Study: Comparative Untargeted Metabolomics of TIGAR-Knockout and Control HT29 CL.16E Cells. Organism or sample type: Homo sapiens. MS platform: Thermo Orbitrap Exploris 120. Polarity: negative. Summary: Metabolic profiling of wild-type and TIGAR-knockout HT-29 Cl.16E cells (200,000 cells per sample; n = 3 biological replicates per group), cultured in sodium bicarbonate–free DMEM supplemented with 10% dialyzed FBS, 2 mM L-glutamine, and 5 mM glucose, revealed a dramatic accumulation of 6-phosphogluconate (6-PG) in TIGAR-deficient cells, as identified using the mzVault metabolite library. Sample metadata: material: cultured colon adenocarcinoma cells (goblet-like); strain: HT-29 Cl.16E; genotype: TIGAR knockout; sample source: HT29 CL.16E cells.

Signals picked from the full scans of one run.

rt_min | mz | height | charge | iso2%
1.03 | 253.145 | 6.9e6 | 1 | -
1.04 | 183.066 | 2.3e8 | 1 | 1
1.04 | 280.265 | 2.6e7 | 1 | 2
1.04 | 333.092 | 1.7e7 | 1 | 5
1.04 | 94.981 | 1.5e7 | - | -
1.04 | 498.289 | 6.7e6 | 1 | 4
1.04 | 139.076 | 1.4e7 | 1 | -
1.04 | 283.264 | 1.0e7 | 1 | -
1.04 | 339.199 | 8.5e6 | 1 | 6
1.04 | 509.288 | 8.4e6 | 1 | 4
1.05 | 119.976 | 2.2e7 | - | -
1.09 | 119.976 | 1.1e8 | 1 | 5
1.09 | 94.981 | 1.1e7 | - | -
1.10 | 119.976 | 1.1e8 | 1 | 5
1.10 | 184.961 | 9.1e6 | - | -
1.11 | 135.945 | 1.4e7 | - | -
1.13 | 135.945 | 1.2e7 | - | -
1.13 | 157.123 | 1.2e7 | 1 | -
1.13 | 94.981 | 1.1e7 | - | -
1.14 | 184.961 | 9.2e6 | - | -
1.14 | 166.018 | 7.4e6 | 1 | 5
1.16 | 94.981 | 1.2e7 | - | -
1.18 | 94.981 | 1.2e7 | - | -
1.19 | 94.981 | 1.2e7 | - | -
1.20 | 184.961 | 9.5e6 | - | -
1.20 | 135.945 | 1.2e7 | - | -
1.20 | 94.981 | 1.1e7 | - | -
1.22 | 583.360 | 6.6e6 | 1 | 6
1.23 | 94.981 | 1.1e7 | - | -
1.26 | 94.981 | 9.7e6 | - | -
1.26 | 125.016 | 8.1e6 | 1 | 33
1.31 | 119.976 | 1.1e7 | 1 | 5
1.32 | 122.976 | 7.8e6 | - | -
1.38 | 122.976 | 1.1e7 | - | -
1.39 | 481.163 | 6.0e7 | 1 | 33
1.39 | 329.191 | 2.2e7 | 1 | 5
1.39 | 240.043 | 1.4e7 | - | -
1.39 | 236.093 | 6.5e6 | 1 | -
1.39 | 307.112 | 1.3e7 | 1 | 5
1.40 | 720.497 | 2.2e7 | 1 | -
1.40 | 746.513 | 2.1e7 | 1 | -
1.40 | 722.514 | 1.2e7 | 1 | 9
1.40 | 748.529 | 1.1e7 | 1 | 15
1.40 | 411.158 | 7.9e6 | 1 | 30
1.40 | 714.508 | 7.7e6 | 1 | 8
1.40 | 762.508 | 6.7e6 | 1 | -
1.40 | 475.161 | 6.4e6 | 1 | -
1.41 | 242.176 | 1.8e7 | 1 | -
1.53 | 122.976 | 1.2e7 | 1 | -
1.55 | 122.976 | 1.3e7 | - | -
1.73 | 792.532 | 6.9e6 | 1 | 27
1.94 | 129.056 | 8.9e6 | - | -
2.00 | 135.945 | 6.3e6 | - | -
2.03 | 135.945 | 6.3e6 | - | -
2.05 | 135.945 | 6.6e6 | - | -
2.13 | 766.516 | 7.4e6 | - | -
2.19 | 135.945 | 7.0e6 | - | -
2.21 | 135.945 | 7.4e6 | - | -
2.28 | 135.945 | 7.6e6 | - | -
2.33 | 135.945 | 7.3e6 | - | -
2.39 | 119.976 | 6.7e6 | 1 | -
2.48 | 135.945 | 7.1e6 | - | -
2.48 | 153.982 | 9.9e6 | 1 | 5
2.55 | 135.945 | 6.9e6 | - | -
2.57 | 135.945 | 6.7e6 | - | -
2.65 | 135.945 | 6.6e6 | - | -
2.66 | 213.017 | 9.1e6 | - | -
2.67 | 122.976 | 1.6e7 | - | -
2.71 | 122.976 | 2.4e7 | - | -
2.73 | 213.017 | 1.2e7 | - | -
2.76 | 135.945 | 6.4e6 | - | -
2.77 | 213.017 | 1.1e7 | - | -
2.81 | 122.976 | 3.3e7 | 1 | -
2.83 | 122.976 | 3.0e7 | - | -
2.84 | 122.976 | 3.2e7 | - | -
2.90 | 122.976 | 2.7e7 | - | -
2.91 | 122.976 | 2.6e7 | - | -
2.96 | 122.976 | 2.2e7 | - | -
2.98 | 122.976 | 2.3e7 | - | -
2.98 | 820.563 | 7.4e6 | 1 | 33
3.00 | 792.532 | 1.4e7 | 1 | 23
3.01 | 122.976 | 2.0e7 | - | -
3.01 | 794.547 | 6.3e6 | 1 | 37
3.03 | 766.516 | 1.6e7 | 1 | 29
3.03 | 282.050 | 8.6e6 | 1 | 32
3.06 | 213.017 | 8.9e6 | 1 | -
3.08 | 213.017 | 8.9e6 | - | -
3.53 | 98.025 | 8.3e6 | 1 | -
3.63 | 241.119 | 1.7e7 | 1 | -
3.63 | 221.012 | 1.0e7 | - | -
3.63 | 286.050 | 9.7e6 | 1 | -
3.63 | 256.040 | 4.6e7 | 1 | 4
3.63 | 257.024 | 1.3e7 | - | -
3.63 | 597.305 | 8.4e6 | 1 | -
3.63 | 259.039 | 8.2e6 | 1 | -
3.63 | 89.024 | 2.5e8 | 1 | 1
3.63 | 224.068 | 4.9e7 | 1 | -
3.63 | 225.052 | 3.8e7 | 1 | -
3.63 | 305.056 | 2.7e7 | 1 | 4
3.63 | 227.067 | 1.6e7 | 1 | -
3.63 | 261.055 | 1.4e7 | 1 | 5
3.63 | 329.093 | 1.3e7 | 1 | -
3.63 | 258.055 | 1.3e7 | 1 | -
3.63 | 254.080 | 1.1e7 | 1 | 37
3.63 | 276.066 | 1.0e7 | 1 | -
3.63 | 306.040 | 9.5e6 | - | -
3.63 | 307.112 | 8.6e6 | 1 | -
3.63 | 242.078 | 8.5e6 | 1 | -
3.63 | 201.088 | 6.6e6 | - | -
3.63 | 213.052 | 6.4e6 | 1 | -
3.63 | 98.025 | 6.4e6 | - | -
3.63 | 272.035 | 6.3e6 | 1 | -
3.63 | 212.068 | 6.2e6 | - | -
3.64 | 218.103 | 6.5e8 | 1 | 1
3.64 | 330.040 | 1.4e8 | 1 | 4
3.64 | 271.057 | 1.3e8 | 1 | 1
3.64 | 88.040 | 8.0e7 | 1 | -
3.64 | 273.066 | 3.8e7 | 1 | 4
3.64 | 253.047 | 2.9e7 | 1 | -
3.64 | 210.017 | 2.1e7 | 1 | -
3.64 | 146.082 | 1.1e7 | - | -
3.64 | 274.050 | 1.1e7 | 1 | -
3.64 | 334.053 | 1.1e7 | 1 | -
3.64 | 202.079 | 9.3e6 | 1 | -
3.64 | 535.081 | 9.0e6 | 1 | -
3.64 | 187.042 | 8.9e6 | - | -
3.64 | 532.081 | 8.5e6 | 1 | 7
3.64 | 344.055 | 8.1e6 | 1 | -
3.64 | 110.976 | 7.4e6 | - | -
3.64 | 89.024 | 3.0e8 | 1 | 1
3.64 | 437.214 | 1.6e7 | 1 | 4
3.65 | 78.959 | 1.0e7 | - | -
3.65 | 112.040 | 6.7e6 | - | -
3.65 | 89.024 | 1.5e8 | 1 | 1
3.65 | 372.106 | 2.3e7 | 1 | -
3.66 | 152.996 | 2.3e8 | 1 | 1
3.66 | 184.961 | 1.5e7 | - | -
3.66 | 328.981 | 9.4e6 | 1 | -
3.67 | 462.058 | 8.0e6 | 1 | 4
3.67 | 184.961 | 1.5e7 | - | -
3.68 | 182.964 | 4.4e7 | - | -
3.68 | 94.981 | 1.1e7 | - | -
3.69 | 121.030 | 1.7e7 | 1 | -
3.69 | 165.019 | 2.6e7 | 1 | 1
3.70 | 89.024 | 1.6e7 | - | -
3.70 | 184.961 | 1.4e7 | - | -
3.70 | 199.072 | 9.8e6 | 1 | -
3.70 | 218.103 | 7.3e6 | - | -
3.71 | 276.066 | 9.0e6 | 1 | -
3.71 | 319.024 | 1.9e7 | 1 | 4
3.72 | 198.033 | 7.6e8 | 1 | 36
3.72 | 181.006 | 7.6e7 | 1 | 33
3.72 | 162.056 | 5.2e7 | 1 | -
3.72 | 275.035 | 2.5e7 | 1 | 4
3.72 | 225.088 | 1.8e7 | - | -
3.72 | 217.083 | 1.3e7 | 1 | -
3.72 | 72.009 | 1.2e7 | 1 | -
3.72 | 273.066 | 8.7e6 | 1 | 7
3.72 | 177.041 | 6.9e6 | 1 | -
3.72 | 211.001 | 7.1e7 | 1 | 1
3.72 | 202.079 | 9.5e6 | 1 | -
3.72 | 419.054 | 7.9e6 | 1 | 73
3.72 | 146.046 | 4.9e7 | 1 | -
3.72 | 116.035 | 1.2e7 | - | -
3.72 | 157.026 | 7.6e6 | - | -
3.74 | 128.035 | 6.8e7 | - | -
3.76 | 183.003 | 1.6e7 | - | -
3.76 | 128.035 | 3.9e8 | 1 | 1
3.76 | 129.039 | 2.1e7 | 1 | -
3.76 | 279.060 | 9.2e6 | 1 | -
3.77 | 75.009 | 6.4e6 | - | -
3.77 | 135.030 | 6.5e7 | 1 | 1
3.77 | 301.057 | 7.1e6 | 1 | -
3.77 | 261.029 | 7.0e6 | - | -
3.78 | 515.102 | 2.6e7 | 1 | 8
3.79 | 184.961 | 1.5e7 | - | -
3.79 | 289.061 | 9.5e6 | 1 | 4
3.80 | 224.068 | 2.3e7 | 1 | -
3.81 | 184.961 | 1.5e7 | - | -
3.81 | 290.045 | 6.7e6 | 1 | 4
3.81 | 306.040 | 4.4e7 | 1 | 5
3.81 | 225.052 | 2.5e7 | 1 | 1
3.85 | 94.981 | 1.4e7 | - | -
3.85 | 259.013 | 7.8e6 | - | -
3.90 | 518.102 | 1.8e7 | 1 | 7
3.90 | 307.024 | 1.0e7 | 1 | 5
3.91 | 94.981 | 1.5e7 | - | -
3.94 | 94.981 | 1.5e7 | - | -
3.96 | 94.981 | 1.6e7 | - | -
3.96 | 76.970 | 6.4e6 | - | -
4.01 | 164.072 | 1.3e7 | 1 | -
4.04 | 298.070 | 1.3e7 | 1 | 32
4.04 | 162.958 | 6.2e6 | - | -
4.05 | 305.045 | 1.8e8 | 1 | 5
4.05 | 124.007 | 7.8e7 | - | -
4.05 | 253.047 | 2.0e7 | 1 | 2
4.05 | 287.034 | 7.3e6 | 1 | 5
4.07 | 271.004 | 6.8e6 | - | -
4.08 | 124.007 | 2.0e8 | 1 | 5
4.08 | 256.094 | 1.0e7 | 1 | -
4.09 | 387.107 | 2.1e7 | - | -
4.09 | 249.022 | 1.5e7 | 1 | 11
4.09 | 374.036 | 7.6e6 | 1 | 13
4.09 | 499.051 | 1.8e7 | 1 | 18
4.09 | 749.081 | 7.9e6 | 1 | 29
4.09 | 624.066 | 7.8e6 | - | -
4.10 | 124.007 | 2.1e8 | 1 | 1
4.15 | 184.961 | 1.6e7 | - | -
4.17 | 269.055 | 8.6e6 | 1 | 37
4.17 | 298.070 | 6.9e6 | 1 | 35
4.18 | 182.964 | 5.1e7 | - | -
4.18 | 233.078 | 8.2e6 | 1 | 2
4.18 | 143.046 | 7.1e6 | 1 | -
4.19 | 124.007 | 3.2e7 | - | -
4.19 | 358.092 | 1.4e7 | 1 | 2
4.21 | 304.061 | 4.2e7 | 1 | 5
4.21 | 245.043 | 3.6e7 | 1 | 2
4.21 | 94.981 | 1.6e7 | 1 | -
4.21 | 76.970 | 6.5e6 | - | -
4.21 | 124.007 | 4.4e7 | 1 | 5
4.21 | 320.056 | 3.3e7 | 1 | 4
4.21 | 184.961 | 1.7e7 | - | -
4.24 | 101.024 | 6.3e6 | - | -
4.25 | 101.024 | 3.0e7 | - | -
4.25 | 145.014 | 2.4e7 | - | -
4.27 | 94.981 | 1.4e7 | - | -
4.33 | 101.024 | 2.6e7 | 1 | 1
4.33 | 145.014 | 2.3e7 | 1 | -
4.34 | 162.958 | 6.5e6 | - | -
4.34 | 124.007 | 6.3e6 | - | -
4.35 | 101.024 | 1.8e7 | - | -
4.36 | 94.981 | 1.6e7 | - | -
4.40 | 94.981 | 1.5e7 | - | -
4.41 | 286.060 | 8.8e6 | 1 | 6
4.46 | 130.087 | 7.4e6 | 1 | -
4.47 | 195.051 | 6.2e6 | - | -
4.47 | 94.981 | 1.5e7 | - | -
4.49 | 302.045 | 1.3e7 | 1 | 5
4.55 | 117.019 | 8.1e6 | 1 | 1
4.56 | 94.981 | 1.7e7 | - | -
4.56 | 336.051 | 1.0e7 | 1 | 5
4.58 | 94.981 | 1.7e7 | - | -
4.58 | 188.056 | 8.1e6 | 1 | -
4.60 | 76.970 | 7.3e6 | - | -
4.61 | 94.981 | 1.7e7 | - | -
4.63 | 308.099 | 1.3e7 | 1 | 2
4.65 | 147.030 | 7.1e6 | 1 | -
4.66 | 94.981 | 1.7e7 | - | -
4.66 | 565.092 | 1.0e7 | 1 | 6
4.69 | 174.041 | 5.8e7 | 1 | 1
4.73 | 94.981 | 1.7e7 | - | -
4.80 | 302.045 | 1.6e7 | 1 | 4
4.80 | 94.981 | 1.7e7 | 1 | -
4.80 | 162.958 | 7.3e6 | - | -
4.80 | 76.970 | 6.9e6 | - | -
4.81 | 534.097 | 1.1e7 | 1 | 8
4.81 | 94.981 | 1.8e7 | 1 | -
4.82 | 133.014 | 2.0e7 | - | -
4.82 | 115.004 | 1.9e7 | - | -
4.85 | 115.004 | 3.4e7 | - | -
4.85 | 71.014 | 8.2e6 | 1 | -
4.86 | 321.064 | 7.9e6 | 1 | 2
4.86 | 133.014 | 1.4e8 | 1 | 1
4.86 | 115.004 | 3.7e7 | 1 | 1
4.86 | 94.981 | 1.8e7 | 1 | -
4.86 | 254.991 | 7.5e6 | 1 | 2
4.87 | 76.970 | 7.4e6 | - | -
4.87 | 89.024 | 6.7e6 | 1 | -
4.90 | 133.014 | 9.9e7 | - | -
4.91 | 267.072 | 9.0e6 | 1 | 2
4.95 | 94.981 | 1.7e7 | 1 | -
4.95 | 378.097 | 1.1e7 | 1 | 4
4.97 | 94.981 | 1.7e7 | - | -
4.97 | 119.017 | 6.7e6 | - | -
5.01 | 94.981 | 1.7e7 | - | -
5.01 | 114.056 | 1.5e7 | - | -
5.03 | 129.019 | 2.1e7 | 1 | 1
5.03 | 173.009 | 1.5e7 | 1 | 1
5.03 | 114.056 | 2.9e7 | 1 | 1
5.03 | 94.981 | 1.7e7 | 1 | -
5.03 | 85.029 | 1.4e7 | 1 | -
5.03 | 162.958 | 6.8e6 | - | -
5.04 | 146.046 | 1.7e7 | 1 | 2
5.05 | 94.981 | 1.5e7 | - | -
5.06 | 132.030 | 1.4e7 | 1 | -
5.06 | 175.036 | 8.2e6 | 1 | -
5.08 | 102.056 | 2.0e7 | 1 | -
5.08 | 162.958 | 6.8e6 | - | -
5.09 | 306.077 | 7.8e7 | 1 | 5
5.09 | 315.081 | 8.6e6 | 1 | -
5.09 | 146.046 | 1.6e8 | 1 | 1
5.09 | 128.035 | 3.2e7 | 1 | 1
5.09 | 147.049 | 9.4e6 | 1 | -
5.10 | 102.056 | 2.0e7 | 1 | -
5.10 | 94.981 | 1.6e7 | - | -
5.11 | 563.124 | 5.5e7 | 1 | 8
5.11 | 304.061 | 2.1e7 | 1 | 5
5.13 | 94.981 | 1.7e7 | - | -
5.13 | 76.970 | 7.3e6 | - | -
5.14 | 337.035 | 3.1e7 | 1 | 5
5.14 | 254.991 | 6.3e6 | 1 | -
5.15 | 162.958 | 8.5e6 | - | -
5.15 | 119.017 | 6.5e6 | - | -
5.15 | 182.964 | 5.3e7 | 1 | 31
5.16 | 94.981 | 2.0e7 | - | -
5.16 | 606.074 | 6.0e8 | 1 | -
5.16 | 684.052 | 7.5e6 | - | -
5.16 | 494.047 | 7.0e6 | 1 | 5
5.17 | 302.534 | 4.0e7 | 2 | -
5.18 | 608.079 | 3.1e7 | - | -
5.18 | 325.035 | 2.2e7 | 1 | 4
5.18 | 628.056 | 1.5e7 | 1 | 5
5.19 | 119.017 | 6.8e6 | - | -
5.19 | 94.981 | 1.9e7 | - | -
5.19 | 162.958 | 7.6e6 | - | -
5.21 | 305.045 | 8.9e6 | - | -
5.22 | 304.061 | 2.0e7 | 1 | 4
5.22 | 563.124 | 1.4e7 | 1 | 6
5.23 | 132.030 | 2.3e7 | - | -
5.24 | 96.970 | 7.7e6 | - | -
5.25 | 303.083 | 6.9e6 | 1 | -
5.26 | 94.981 | 2.0e7 | - | -
5.26 | 76.970 | 7.8e6 | - | -
5.26 | 474.059 | 1.1e7 | 1 | 4
5.27 | 566.123 | 2.3e7 | 1 | 7
5.27 | 168.991 | 8.2e6 | 1 | 1
5.28 | 321.087 | 2.8e7 | 1 | 5
5.28 | 88.040 | 1.2e7 | - | -
5.28 | 94.981 | 1.6e7 | - | -
5.28 | 402.028 | 1.6e7 | 1 | 9
5.28 | 419.054 | 7.4e6 | 1 | 8
5.29 | 96.960 | 1.3e8 | - | -
5.29 | 88.040 | 2.7e7 | - | -
5.29 | 613.140 | 2.4e7 | 1 | 5
5.29 | 252.915 | 1.1e7 | - | -
5.29 | 119.017 | 6.7e6 | - | -
5.29 | 388.055 | 6.6e6 | 1 | 5
5.30 | 96.960 | 1.1e8 | - | -
5.30 | 174.937 | 2.3e7 | - | -
5.30 | 387.035 | 6.6e6 | 1 | 5
5.32 | 96.960 | 1.6e8 | 1 | 4
5.33 | 194.927 | 4.1e7 | 1 | 10
5.33 | 96.960 | 1.6e8 | - | -
5.33 | 475.081 | 8.0e6 | 1 | 9
5.34 | 88.040 | 2.7e7 | - | -
5.34 | 411.011 | 5.4e7 | 1 | 4
5.34 | 377.113 | 3.6e7 | 1 | 4
5.34 | 353.077 | 6.6e6 | - | -
5.35 | 184.961 | 1.5e7 | - | -
5.35 | 565.048 | 1.3e8 | 1 | 4
5.36 | 313.044 | 1.3e8 | 1 | 2
5.36 | 627.096 | 1.8e7 | 1 | 6
5.36 | 609.082 | 7.4e6 | 1 | 9
5.37 | 94.981 | 1.8e7 | - | -
5.37 | 391.021 | 8.7e6 | 1 | 4
5.37 | 76.970 | 7.7e6 | - | -
5.37 | 168.991 | 7.3e6 | 1 | -
5.37 | 131.046 | 1.1e7 | 1 | 2
5.37 | 130.051 | 1.0e7 | 1 | 5
5.38 | 78.959 | 1.8e7 | - | -
5.38 | 94.981 | 1.8e7 | - | -
5.38 | 119.017 | 6.5e6 | - | -
5.38 | 88.040 | 2.7e7 | - | -
5.38 | 184.961 | 1.5e7 | - | -
5.39 | 76.970 | 6.6e6 | - | -
5.40 | 88.040 | 6.6e7 | - | -
5.41 | 130.062 | 1.0e7 | 1 | -
5.41 | 88.040 | 6.9e7 | 1 | 1
5.41 | 78.959 | 6.0e7 | - | -
5.41 | 96.970 | 2.0e7 | - | -
5.42 | 552.134 | 6.7e6 | 1 | 3
5.42 | 78.959 | 6.7e7 | - | -
5.43 | 763.169 | 7.1e6 | 1 | 6
5.44 | 421.064 | 5.9e7 | 1 | 2
5.44 | 581.087 | 9.5e6 | 1 | 7
5.44 | 210.029 | 5.0e7 | 1 | 1
5.44 | 289.995 | 1.8e7 | 1 | 2
5.45 | 78.959 | 8.4e7 | - | -
5.45 | 632.100 | 3.0e7 | 1 | 4
5.45 | 96.970 | 2.9e7 | - | -
5.45 | 843.136 | 1.2e7 | 1 | 5
5.45 | 192.018 | 9.9e6 | - | -
5.46 | 78.959 | 8.4e7 | - | -
5.46 | 112.052 | 7.2e6 | 1 | -
5.46 | 354.061 | 9.0e7 | 1 | 4
5.46 | 94.981 | 1.5e7 | - | -
5.47 | 96.969 | 9.8e6 | - | -
5.48 | 119.017 | 7.3e6 | - | -
5.48 | 74.025 | 9.8e6 | - | -
5.49 | 214.049 | 2.2e8 | 1 | 1
5.49 | 94.981 | 1.6e7 | - | -
5.50 | 184.961 | 1.5e7 | - | -
5.50 | 119.017 | 6.9e6 | - | -
5.51 | 76.970 | 7.3e6 | - | -
5.51 | 96.970 | 2.3e7 | - | -
5.51 | 609.082 | 8.8e6 | 1 | 8
5.52 | 290.968 | 1.6e7 | 1 | 2
5.52 | 229.012 | 6.3e6 | 1 | -
5.53 | 78.959 | 3.4e7 | - | -
5.53 | 333.059 | 6.1e7 | 1 | 2
